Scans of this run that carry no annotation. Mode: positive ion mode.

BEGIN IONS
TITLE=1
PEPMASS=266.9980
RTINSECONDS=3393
266.2836 100
267.0161 28
267.2868 22
266.0191 21
267.2100 1
END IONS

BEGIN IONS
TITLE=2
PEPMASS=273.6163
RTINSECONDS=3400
257.2708 100
239.2272 47
256.1800 46
123.1159 14
189.1466 13
197.2191 11
133.1037 10
149.1961 10
177.1122 7
199.2386 6
214.1857 4
196.0514 4
217.0799 3
140.0757 3
END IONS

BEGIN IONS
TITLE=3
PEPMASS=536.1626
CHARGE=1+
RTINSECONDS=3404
281.0501 100
299.0607 69
415.0353 52
149.0443 46
344.9753 17
147.0651 16
341.0164 15
221.0836 13
326.9648 13
359.0270 11
223.0629 11
167.0547 5
239.0940 3
225.0420 3
END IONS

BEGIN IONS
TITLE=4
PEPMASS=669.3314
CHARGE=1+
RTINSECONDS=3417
652.2976 100
295.3250 72
340.0694 24
651.0501 3
652.9368 3
END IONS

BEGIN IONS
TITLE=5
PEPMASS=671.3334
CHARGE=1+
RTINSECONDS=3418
654.4404 100
295.2949 47
653.6273 26
297.3434 17
342.0921 16
341.0912 9
340.1156 8
652.3802 6
END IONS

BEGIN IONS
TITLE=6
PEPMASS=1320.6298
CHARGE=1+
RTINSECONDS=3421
1117.7175 100
630.6238 87
1116.8013 81
810.6345 70
955.7597 59
811.7120 57
1115.9945 42
612.7143 35
954.8271 32
628.6605 31
792.8499 30
829.5677 28
762.7880 26
629.7311 26
END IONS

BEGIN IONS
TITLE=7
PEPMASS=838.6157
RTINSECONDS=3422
653.6693 100
184.0992 86
185.0735 22
186.0786 10
END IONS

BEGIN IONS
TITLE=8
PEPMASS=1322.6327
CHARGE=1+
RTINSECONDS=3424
812.7632 100
1176.4862 56
810.9503 41
956.0320 29
1001.6773 24
760.6008 11
283.2761 11
521.4175 10
996.9340 10
309.3776 8
630.5711 8
629.6146 6
692.9800 5
END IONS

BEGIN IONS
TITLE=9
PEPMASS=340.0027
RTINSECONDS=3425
340.0041 100
276.0421 23
130.9911 14
196.9828 5
218.9844 3
104.0159 2
121.0188 2
263.0111 2
124.0224 1
216.9883 1
168.9882 1
91.0081 1
105.0238 1
230.0196 1
END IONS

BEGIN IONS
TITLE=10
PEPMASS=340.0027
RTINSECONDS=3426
276.0936 100
262.9727 26
104.0941 24
322.3759 19
219.0634 19
123.9599 6
247.2978 6
266.2349 6
197.1120 6
135.1499 5
131.0893 4
175.1650 4
END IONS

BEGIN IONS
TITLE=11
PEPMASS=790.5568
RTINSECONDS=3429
184.0729 100
185.0765 35
186.0771 35
649.5153 13
187.0810 8
164.0081 4
747.4879 4
END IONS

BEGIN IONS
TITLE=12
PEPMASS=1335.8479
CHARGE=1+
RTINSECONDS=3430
1318.0497 100
1114.9500 90
812.7696 90
1133.0452 79
952.8970 65
811.8221 56
786.8962 56
770.7358 50
810.8398 42
646.7839 33
970.0308 26
1317.4012 26
610.8444 25
824.6331 25
END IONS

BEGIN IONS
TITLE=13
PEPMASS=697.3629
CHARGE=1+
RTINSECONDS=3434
680.5463 100
679.6514 97
641.6415 36
283.3141 34
599.6602 27
678.5748 21
662.5592 19
573.6417 18
452.4083 18
340.0471 15
640.6626 11
424.4461 10
580.6652 7
311.3360 7
END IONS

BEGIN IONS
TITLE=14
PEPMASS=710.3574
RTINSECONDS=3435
692.8220 100
654.6279 86
653.5665 71
283.1960 67
266.3340 62
691.8489 46
267.2622 36
693.7504 25
530.5729 22
297.3550 21
675.5750 20
667.5522 18
227.2170 18
649.6074 17
END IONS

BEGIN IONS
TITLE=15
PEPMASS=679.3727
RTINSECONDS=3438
662.3531 100
322.0228 87
323.2964 65
661.6047 27
623.4454 14
305.3109 11
660.4889 5
END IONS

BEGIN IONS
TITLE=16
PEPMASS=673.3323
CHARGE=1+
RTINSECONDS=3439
656.2430 100
296.2894 18
654.9620 13
295.3172 10
342.1212 7
343.1154 6
299.3698 4
298.3486 4
END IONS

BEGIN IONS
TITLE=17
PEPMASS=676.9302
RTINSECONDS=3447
621.4577 100
658.6632 62
659.6429 26
364.3499 19
283.3302 17
620.6477 13
593.3568 10
535.7844 10
184.1800 9
565.4350 8
173.2234 5
349.3575 5
631.0008 5
641.6304 5
END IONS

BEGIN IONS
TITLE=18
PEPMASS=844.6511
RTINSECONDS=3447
659.6846 100
703.6215 22
309.3034 14
281.2408 12
786.7758 9
658.9875 7
184.0624 4
END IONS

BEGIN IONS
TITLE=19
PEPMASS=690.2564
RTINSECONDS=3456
549.6047 100
634.5141 76
633.5148 69
672.8117 56
671.7571 50
184.1413 33
673.6605 17
304.0351 16
630.6816 7
378.3354 7
377.2712 7
305.1035 6
433.5217 6
632.7684 6
END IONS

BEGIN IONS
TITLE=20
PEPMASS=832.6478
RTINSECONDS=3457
773.6141 100
184.0726 19
691.6721 19
774.7123 12
649.6849 11
647.6624 11
789.5688 8
309.3032 8
734.5677 8
814.8833 5
END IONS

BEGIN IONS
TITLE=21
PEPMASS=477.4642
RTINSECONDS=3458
477.4612 100
137.1322 78
183.1375 71
459.4550 70
109.1008 66
123.1165 63
151.1477 45
95.0850 44
97.1007 43
111.1164 39
165.1634 35
179.1789 32
165.1270 24
207.1737 22
END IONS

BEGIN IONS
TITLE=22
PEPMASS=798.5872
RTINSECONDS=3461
184.0409 100
738.6182 16
185.0687 13
739.6274 11
755.6185 9
657.6620 7
186.0761 3
614.6651 3
END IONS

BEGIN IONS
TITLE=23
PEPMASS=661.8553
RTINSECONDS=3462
605.4406 100
606.4338 42
643.6490 26
549.3635 9
644.7969 7
283.3537 6
550.4610 4
601.7206 3
625.7618 3
615.7248 3
END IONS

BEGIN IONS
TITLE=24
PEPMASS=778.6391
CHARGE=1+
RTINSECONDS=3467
637.5559 100
391.2639 63
390.2879 49
392.2685 38
760.6285 24
388.3224 19
421.4179 19
389.3741 16
387.3030 11
403.3672 10
439.3521 7
184.0345 6
593.5554 4
393.2507 4
END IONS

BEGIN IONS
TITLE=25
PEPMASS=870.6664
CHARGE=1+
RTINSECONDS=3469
184.0729 100
309.2778 36
307.2624 22
685.6086 5
124.9996 4
311.2944 3
END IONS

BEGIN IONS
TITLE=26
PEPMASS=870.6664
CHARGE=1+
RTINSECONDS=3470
685.7479 100
729.7098 91
812.7694 44
309.3015 38
184.0897 13
811.7292 9
852.7497 7
853.7814 4
684.8544 4
END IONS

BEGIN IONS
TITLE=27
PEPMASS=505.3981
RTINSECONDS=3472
487.5186 100
393.4137 11
447.4773 10
449.3163 10
123.0688 9
151.1498 7
469.5009 7
488.4869 6
459.4910 6
253.2064 6
195.2249 6
207.1710 5
446.4463 5
323.2280 5
END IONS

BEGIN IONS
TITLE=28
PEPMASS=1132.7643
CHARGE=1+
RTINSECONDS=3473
1114.7937 100
628.6062 73
952.7776 23
970.6580 22
721.6952 15
790.7836 13
646.7052 12
720.6723 10
808.6582 6
610.6474 5
309.3317 4
END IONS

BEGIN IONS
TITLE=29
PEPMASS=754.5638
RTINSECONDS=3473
390.3076 100
391.3106 75
389.3044 49
365.2663 17
364.2861 16
613.5546 11
363.2887 9
366.2659 8
266.2833 4
95.0850 4
267.2870 4
121.1008 3
END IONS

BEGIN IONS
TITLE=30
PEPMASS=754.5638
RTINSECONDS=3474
365.2684 100
364.3271 76
390.3400 54
366.2568 49
613.5997 48
391.3151 47
736.6395 37
389.3264 23
392.2732 10
612.7303 4
267.3074 4
735.7637 3
266.2818 3
END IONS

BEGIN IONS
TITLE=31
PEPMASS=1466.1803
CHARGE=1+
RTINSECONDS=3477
746.6615 100
720.6553 92
734.6707 15
760.7338 14
903.7078 8
929.7388 7
1407.1881 6
721.6509 4
END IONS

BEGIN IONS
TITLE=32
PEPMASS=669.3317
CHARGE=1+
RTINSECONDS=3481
652.2227 100
295.2837 73
339.9745 25
277.2948 10
650.8437 8
END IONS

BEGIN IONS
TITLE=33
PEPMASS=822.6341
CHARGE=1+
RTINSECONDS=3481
184.0692 100
763.6169 45
681.6513 25
639.6182 9
185.0656 4
END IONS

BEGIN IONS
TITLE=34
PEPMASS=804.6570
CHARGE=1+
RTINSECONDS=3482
184.0728 100
185.0761 31
186.0770 25
124.9991 6
187.0810 5
95.0846 5
109.1003 4
END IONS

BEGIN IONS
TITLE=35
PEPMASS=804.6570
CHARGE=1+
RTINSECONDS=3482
619.6238 100
663.6324 60
746.7208 47
745.8129 12
786.7520 11
184.0524 9
787.7496 8
761.6182 6
605.6171 6
390.3727 5
635.6286 5
444.3222 5
391.4140 4
186.1297 4
END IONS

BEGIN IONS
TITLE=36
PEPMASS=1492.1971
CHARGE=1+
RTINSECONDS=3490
746.7313 100
747.6788 83
761.7031 15
760.7068 13
930.7571 8
929.7587 7
1434.2552 5
END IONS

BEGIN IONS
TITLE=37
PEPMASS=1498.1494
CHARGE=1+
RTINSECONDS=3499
770.8375 100
749.7634 76
751.8234 54
763.8611 49
721.8276 48
750.7916 47
776.7732 45
736.7588 36
747.7258 34
771.6893 34
748.6462 34
655.7307 32
629.8820 31
630.6361 30
END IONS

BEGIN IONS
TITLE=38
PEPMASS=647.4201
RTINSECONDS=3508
647.4207 100
535.3376 50
591.3483 39
591.4050 26
536.3401 18
592.4148 12
592.3438 10
535.2656 7
479.2290 2
536.2726 2
479.2773 2
END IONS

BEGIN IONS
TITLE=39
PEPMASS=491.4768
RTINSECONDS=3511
473.4989 100
365.3229 23
281.2583 22
323.3069 22
474.4288 22
309.2968 21
337.3256 20
267.2445 20
351.3393 19
407.4035 19
295.2612 19
421.4137 16
239.2305 15
393.3911 15
END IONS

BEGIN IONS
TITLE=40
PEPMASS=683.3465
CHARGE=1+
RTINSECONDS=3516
309.3148 100
666.4307 92
665.8122 31
340.1022 30
664.9373 8
627.5110 8
308.3382 3
664.0875 3
552.8126 3
END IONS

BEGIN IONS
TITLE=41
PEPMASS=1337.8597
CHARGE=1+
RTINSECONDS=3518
772.7368 100
1320.0502 73
1116.8979 48
954.8950 34
770.7393 24
1135.1227 23
630.8104 21
797.7362 11
1175.8199 11
800.9637 10
971.8344 9
1134.3900 7
811.0141 7
972.9419 7
END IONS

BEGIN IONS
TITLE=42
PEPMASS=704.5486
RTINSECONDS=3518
563.5504 100
365.2823 27
364.2723 18
366.2827 15
391.2878 15
686.6039 12
392.2957 10
390.2909 8
340.3297 7
339.2906 4
341.3036 4
END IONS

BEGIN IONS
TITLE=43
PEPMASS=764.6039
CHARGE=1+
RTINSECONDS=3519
184.0783 100
185.0610 29
186.1030 10
378.3012 5
END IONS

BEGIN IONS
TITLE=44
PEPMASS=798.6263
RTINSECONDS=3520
184.0670 100
185.0392 18
755.5553 13
657.6222 5
186.0328 3
END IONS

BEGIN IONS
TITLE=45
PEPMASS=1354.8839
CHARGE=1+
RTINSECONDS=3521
788.6792 100
789.6559 86
787.7757 19
566.6547 14
770.6810 10
567.6442 9
771.7519 6
786.7407 6
791.7111 3
END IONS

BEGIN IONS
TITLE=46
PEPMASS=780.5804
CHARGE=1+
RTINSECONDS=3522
639.6663 100
391.3458 24
390.3594 23
392.3103 10
639.0263 8
762.6757 7
389.4029 5
END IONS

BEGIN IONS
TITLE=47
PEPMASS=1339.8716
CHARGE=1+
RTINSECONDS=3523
772.6829 100
788.6741 30
773.7142 18
774.6631 16
771.8026 9
1118.8193 6
800.5867 4
770.6569 4
1322.0564 4
568.7112 4
973.6357 3
END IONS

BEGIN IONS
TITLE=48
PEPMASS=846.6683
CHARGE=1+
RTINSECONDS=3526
705.6707 100
661.7145 47
184.0804 38
788.7569 23
787.8430 12
787.2064 5
660.7148 4
END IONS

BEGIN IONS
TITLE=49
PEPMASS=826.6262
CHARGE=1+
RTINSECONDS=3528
184.0648 100
767.6383 47
309.3113 16
307.2838 10
641.6377 7
END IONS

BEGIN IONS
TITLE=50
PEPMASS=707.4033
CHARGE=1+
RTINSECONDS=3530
351.3653 100
690.4203 64
322.0062 33
333.3859 24
689.4880 15
566.6313 7
184.0946 6
END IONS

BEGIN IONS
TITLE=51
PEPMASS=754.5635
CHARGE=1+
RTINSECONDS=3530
613.6259 100
393.3318 89
392.3766 58
394.3351 49
736.6854 29
362.3235 23
363.3193 14
361.3203 13
735.8046 7
END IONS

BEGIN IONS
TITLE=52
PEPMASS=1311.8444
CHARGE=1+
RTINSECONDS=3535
746.7027 100
788.6517 92
772.8247 17
566.7408 15
1293.8141 10
309.3040 6
928.8961 6
1090.9554 5
604.6531 4
774.8185 3
1150.1018 3
524.7595 3
END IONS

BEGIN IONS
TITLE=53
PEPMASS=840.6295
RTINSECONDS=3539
655.6671 100
184.0562 50
185.1016 17
186.0097 6
END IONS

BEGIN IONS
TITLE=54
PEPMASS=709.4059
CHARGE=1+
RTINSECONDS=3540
692.3431 100
351.3698 64
352.4229 36
353.4028 35
323.9808 24
333.3527 22
322.1340 16
653.6000 13
691.1249 11
585.6227 9
563.7224 7
323.0822 7
690.1710 5
692.9891 4
END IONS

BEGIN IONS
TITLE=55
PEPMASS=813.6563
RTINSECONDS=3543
184.0608 100
185.0660 21
795.7777 13
753.6805 6
186.0956 4
754.6238 3
END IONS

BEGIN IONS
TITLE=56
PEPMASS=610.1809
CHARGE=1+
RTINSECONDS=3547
355.0691 100
221.0838 35
285.0088 27
281.0504 22
400.9836 18
149.0444 17
266.9983 16
299.0609 15
239.0943 11
415.0356 10
147.0652 6
418.9941 5
344.9758 4
326.9648 4
END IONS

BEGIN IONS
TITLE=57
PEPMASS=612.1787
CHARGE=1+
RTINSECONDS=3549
357.0668 100
355.0692 64
356.0698 42
221.0838 41
149.0445 26
285.0089 23
402.9814 22
281.0504 20
287.0060 20
283.0477 16
223.0804 16
266.9983 15
299.0612 14
417.0339 12
END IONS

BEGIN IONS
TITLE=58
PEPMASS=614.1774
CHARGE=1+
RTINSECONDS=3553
357.0664 100
287.0060 90
223.0802 67
149.0444 64
221.0836 58
359.0643 57
283.0472 56
268.9956 50
285.0086 48
404.9797 44
358.0663 41
151.0411 39
301.0580 36
402.9802 35
END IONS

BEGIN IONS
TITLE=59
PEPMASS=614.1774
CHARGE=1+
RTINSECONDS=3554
357.1016 100
359.0772 64
358.0879 46
356.1368 28
355.1017 20
581.1413 12
597.0563 10
375.1743 6
283.0500 5
373.1711 4
223.0948 3
557.4459 3
221.1826 3
END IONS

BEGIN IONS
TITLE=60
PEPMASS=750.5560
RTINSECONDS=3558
609.6274 100
390.2856 57
364.3223 56
707.5240 44
663.5165 41
607.6052 38
608.7072 24
627.5814 23
732.7603 19
387.2867 17
184.0810 14
361.3156 13
664.5424 8
606.7646 7
END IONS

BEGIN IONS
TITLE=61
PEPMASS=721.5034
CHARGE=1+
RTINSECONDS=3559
581.6190 100
184.0302 64
663.5607 54
580.6646 45
185.1432 12
579.6761 9
705.4814 9
607.4608 4
451.3615 4
704.7177 4
703.9321 3
END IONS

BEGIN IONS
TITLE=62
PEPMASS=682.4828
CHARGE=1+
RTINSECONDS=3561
665.4654 100
664.7159 54
647.5962 22
411.3113 21
626.4371 18
549.5492 17
584.7126 10
371.4355 8
292.2242 7
465.3360 6
666.2187 6
559.6763 6
537.3397 5
241.2536 5
END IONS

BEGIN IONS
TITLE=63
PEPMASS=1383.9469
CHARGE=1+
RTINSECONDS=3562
1020.8591 100
1182.9966 54
1367.0923 23
1327.9623 11
1025.7379 9
815.6840 6
730.4401 6
1180.9526 6
1003.5315 5
789.6038 5
1131.6230 4
801.8652 4
1021.7319 3
746.6141 3
END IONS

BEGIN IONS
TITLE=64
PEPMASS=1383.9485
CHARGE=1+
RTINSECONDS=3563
814.6219 100
815.6993 60
755.6405 34
1367.0433 20
817.8705 18
799.7227 17
595.6549 15
788.7139 14
1072.8552 14
596.6206 13
816.8765 10
790.8231 8
818.6276 5
END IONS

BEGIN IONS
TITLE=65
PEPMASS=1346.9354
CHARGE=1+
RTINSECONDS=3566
1143.9408 100
981.8820 56
657.8480 52
639.7224 33
638.7872 29
1143.0854 28
656.7963 22
1185.1383 17
762.8814 12
763.7402 11
1022.9153 9
980.7779 8
1329.8038 8
641.8421 7
END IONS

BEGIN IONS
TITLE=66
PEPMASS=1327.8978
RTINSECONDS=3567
664.5607 100
663.5824 71
665.5316 56
608.4750 35
552.4118 29
496.3073 28
607.4263 25
495.3057 25
609.4704 18
551.3666 16
497.3105 11
553.4297 9
439.3447 6
440.2908 6
END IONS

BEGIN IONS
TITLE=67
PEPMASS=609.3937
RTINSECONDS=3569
553.3851 100
355.1231 57
552.3373 24
497.3564 7
496.3986 3
371.0909 3
281.0672 3
END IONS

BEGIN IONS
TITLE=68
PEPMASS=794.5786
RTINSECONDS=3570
184.0729 100
132.1380 31
653.5475 28
164.0081 5
END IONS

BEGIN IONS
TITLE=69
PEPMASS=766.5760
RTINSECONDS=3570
378.2956 100
389.3370 41
748.6710 20
406.3506 11
625.6249 8
390.2788 7
364.3102 6
404.3394 5
361.2773 3
END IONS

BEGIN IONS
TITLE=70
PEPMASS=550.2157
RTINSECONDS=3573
221.0839 100
295.1024 35
239.0946 31
225.0425 30
369.1212 29
265.2711 27
149.0446 27
264.2680 25
281.0505 22
299.0612 16
207.0320 12
147.0654 11
355.0693 10
95.0850 4
END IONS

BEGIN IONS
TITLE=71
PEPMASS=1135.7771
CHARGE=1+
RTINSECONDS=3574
1117.8351 100
631.6209 42
630.6383 14
973.8055 13
955.8884 12
649.6741 8
972.7263 6
793.6754 5
811.8956 3
END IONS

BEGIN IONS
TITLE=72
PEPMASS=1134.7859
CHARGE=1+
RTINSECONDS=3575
1116.8936 100
630.6824 56
972.8857 16
954.8091 15
648.7391 12
792.8820 7
810.8359 5
612.8107 3
END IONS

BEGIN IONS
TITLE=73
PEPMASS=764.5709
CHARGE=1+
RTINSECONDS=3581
184.1247 100
579.5948 78
185.1501 28
404.4545 15
663.6419 12
584.6693 12
186.0518 9
700.2866 5
607.5740 4
578.7903 4
746.8074 4
END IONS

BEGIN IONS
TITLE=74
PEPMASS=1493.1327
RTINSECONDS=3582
605.5607 100
606.5836 88
746.5857 69
747.6134 58
END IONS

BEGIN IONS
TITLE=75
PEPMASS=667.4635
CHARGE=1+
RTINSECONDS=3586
611.3935 100
610.4290 42
555.3500 11
554.3945 9
609.4711 7
END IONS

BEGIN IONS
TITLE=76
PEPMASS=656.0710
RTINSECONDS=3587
637.6219 100
638.6904 63
341.3335 48
371.3535 39
297.2404 23
367.2402 18
173.1707 16
175.1998 12
372.3546 12
159.0735 11
639.5481 11
201.1014 10
187.1493 10
567.7480 10
END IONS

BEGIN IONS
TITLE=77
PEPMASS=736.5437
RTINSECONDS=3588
184.0729 100
266.2836 39
185.0765 23
294.3145 12
227.2002 12
186.0770 9
551.3281 6
228.2040 6
495.2654 6
292.2984 5
607.3875 5
124.9997 4
END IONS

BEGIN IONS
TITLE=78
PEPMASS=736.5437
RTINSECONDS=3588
663.5061 100
184.0308 100
266.2833 28
227.1665 24
185.0468 18
551.5828 14
718.8395 7
284.2895 7
292.3539 7
595.7112 6
311.2897 6
294.3323 6
719.7746 6
283.2694 5
END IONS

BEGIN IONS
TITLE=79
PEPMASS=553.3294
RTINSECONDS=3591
497.2706 100
496.2682 28
441.2084 23
553.3336 22
440.2054 13
END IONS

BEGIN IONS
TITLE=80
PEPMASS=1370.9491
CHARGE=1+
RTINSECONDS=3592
788.8033 100
1170.9998 85
789.6963 74
1008.9858 58
1008.3141 15
1169.9265 13
1023.9906 11
1314.1149 10
1355.0884 10
790.8063 9
724.4379 9
469.3611 7
845.9181 7
709.7631 6
END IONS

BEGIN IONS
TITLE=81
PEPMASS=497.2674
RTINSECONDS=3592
440.2055 100
441.2085 79
497.2709 77
384.1434 58
385.1461 35
383.1400 17
439.2021 14
328.0805 13
327.0771 7
329.0834 6
END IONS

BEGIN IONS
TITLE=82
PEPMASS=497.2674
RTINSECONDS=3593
440.2182 100
441.1276 15
384.4648 4
END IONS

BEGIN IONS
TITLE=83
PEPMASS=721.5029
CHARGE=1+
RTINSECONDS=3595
184.1268 100
663.5411 22
538.7197 20
483.4148 18
580.7205 13
185.1302 10
567.4154 10
239.1302 9
704.6356 9
368.3680 6
671.7205 6
END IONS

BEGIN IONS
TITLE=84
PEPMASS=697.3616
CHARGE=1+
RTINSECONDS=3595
680.2999 100
323.3564 94
340.0723 29
305.3543 22
END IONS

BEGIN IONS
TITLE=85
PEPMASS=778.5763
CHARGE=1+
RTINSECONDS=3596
392.3259 100
387.3418 32
760.6732 15
637.6290 5
418.3522 4
390.3996 4
392.9361 4
END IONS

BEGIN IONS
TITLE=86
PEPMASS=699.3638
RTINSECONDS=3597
682.2372 100
323.3461 54
325.3771 26
324.3647 26
342.0670 14
680.7810 9
340.1168 8
341.0836 7
END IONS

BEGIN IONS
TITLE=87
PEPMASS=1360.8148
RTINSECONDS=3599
995.8087 100
996.8411 92
994.9129 92
1156.9441 68
1157.9053 48
1158.8693 36
1295.2078 6
END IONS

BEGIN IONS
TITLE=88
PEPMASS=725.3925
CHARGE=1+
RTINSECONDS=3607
364.3193 100
669.6868 87
707.7499 84
365.2890 74
708.6174 52
668.7090 51
311.3520 47
627.7137 43
706.9528 30
666.6227 23
601.7136 21
682.7667 21
600.7787 21
651.6046 20
END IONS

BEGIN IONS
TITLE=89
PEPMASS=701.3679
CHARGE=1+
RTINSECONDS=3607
684.4655 100
683.8334 60
307.3531 13
342.0840 12
682.8040 10
343.0678 10
641.7723 8
682.1427 7
643.6395 6
326.4025 6
645.7595 6
341.1825 5
584.6743 5
524.4545 4
END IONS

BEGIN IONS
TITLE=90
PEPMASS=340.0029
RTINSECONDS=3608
340.0039 100
276.0420 37
130.9911 29
196.9827 8
218.9843 5
121.0189 3
104.0160 3
263.0106 2
91.0080 2
230.0206 2
216.9889 2
168.9879 2
105.0238 2
124.0222 2
END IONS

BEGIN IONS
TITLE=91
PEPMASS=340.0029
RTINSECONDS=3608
276.1531 100
262.9859 24
218.9348 18
104.0368 14
322.3304 10
131.0081 7
265.2358 6
225.0580 5
149.1843 4
121.1340 3
197.0695 3
END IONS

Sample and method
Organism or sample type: Homo sapiens
MS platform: LTQ Orbitrap Velos
Treatment: mock infection
Time: 0 h
Material: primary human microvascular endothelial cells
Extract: MPLEx chloroform phase (lipids)
Method: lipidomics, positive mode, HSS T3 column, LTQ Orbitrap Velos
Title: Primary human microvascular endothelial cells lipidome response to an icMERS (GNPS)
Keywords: omics, lipidomics, MERS-CoV
MassIVE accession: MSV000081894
